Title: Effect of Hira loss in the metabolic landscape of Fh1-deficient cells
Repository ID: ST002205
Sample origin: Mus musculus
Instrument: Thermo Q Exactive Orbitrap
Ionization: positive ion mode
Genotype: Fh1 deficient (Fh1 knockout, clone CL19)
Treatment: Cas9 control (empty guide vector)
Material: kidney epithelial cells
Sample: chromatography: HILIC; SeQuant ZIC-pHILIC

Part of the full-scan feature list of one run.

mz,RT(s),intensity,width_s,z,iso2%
79.021,1134,3.6e6,5,-,-
112.087,1145,7.2e6,22,1,19
104.071,1145,5.2e6,7,-,-
79.021,1145,5.2e6,12,-,-
101.071,1145,5.0e6,40,-,-
95.060,1145,4.6e6,26,-,-
83.060,1145,2.4e6,25,1,-
445.164,1153,5.9e6,127,-,-
112.087,1155,4.3e6,6,-,-
79.021,1160,5.5e6,18,-,-
104.070,1160,5.3e6,19,-,-
101.071,1160,4.7e6,43,-,-
95.060,1160,4.4e6,9,-,-
423.182,1166,3.7e6,83,1,-
79.021,1173,5.1e6,5,-,-
104.071,1173,3.2e6,8,1,-
95.060,1174,3.6e6,27,-,-
79.021,1180,3.6e6,7,-,-
79.021,1184,4.8e6,4,1,-
112.087,1185,4.4e6,5,-,-
104.070,1194,2.9e6,20,-,-
79.021,1205,4.5e6,38,-,-
101.071,1229,2.3e6,9,-,-
423.182,1231,3.3e6,34,1,-
95.060,1237,4.5e6,9,-,-
79.021,1238,3.2e6,7,-,-
212.095,1244,3.9e8,65,1,5
112.087,1244,1.2e7,73,1,-
194.084,1244,9.2e6,68,-,-
104.071,1244,8.0e6,27,-,-
95.060,1244,7.4e6,20,1,-
304.248,1244,6.6e6,268,-,-
101.071,1244,5.7e6,24,-,-
79.021,1244,5.7e6,8,1,-
88.076,1244,3.3e6,33,-,-
90.091,1244,2.5e6,21,-,-
83.060,1244,2.4e6,15,-,-
136.112,1244,2.4e6,41,1,-
234.077,1250,2.4e7,105,-,-
146.165,1250,1.3e7,46,1,-
199.169,1250,4.5e6,275,1,-
83.060,1250,3.0e6,12,-,-
212.084,1250,2.5e6,58,-,-
124.087,1250,2.4e6,33,-,-
79.021,1252,3.7e6,46,-,-
276.195,1255,4.2e6,26,1,-
250.051,1257,4.1e6,110,-,-
101.071,1258,3.8e6,7,-,-
101.071,1268,4.1e6,15,-,-
104.071,1269,4.7e6,21,-,-
95.060,1269,4.3e6,50,-,-
83.060,1270,3.4e6,19,-,-
124.087,1272,2.5e6,7,-,-
104.071,1295,3.9e6,19,-,-
101.071,1305,5.6e6,33,-,-
95.060,1316,4.1e6,50,-,-
79.021,1316,2.7e6,28,-,-
144.982,1321,5.7e6,100,-,-
101.071,1322,6.9e6,17,-,-
83.060,1333,5.6e6,60,-,-
146.165,1341,3.9e6,26,-,-
83.060,1346,5.9e6,22,-,-
104.071,1346,4.3e6,60,-,-
143.081,1350,4.1e6,83,-,-
101.071,1354,8.8e6,34,-,-
146.165,1355,3.7e6,43,-,-
146.165,1392,3.7e6,17,-,-
79.021,1392,2.5e6,31,-,-
79.021,1406,2.3e6,11,-,-
143.081,1442,5.1e6,86,-,-
95.060,1442,4.4e6,11,-,-
79.021,1442,2.6e6,18,-,-
104.071,1461,5.2e6,106,-,-
146.165,1473,4.8e6,37,-,-
79.021,1484,3.1e6,21,-,-
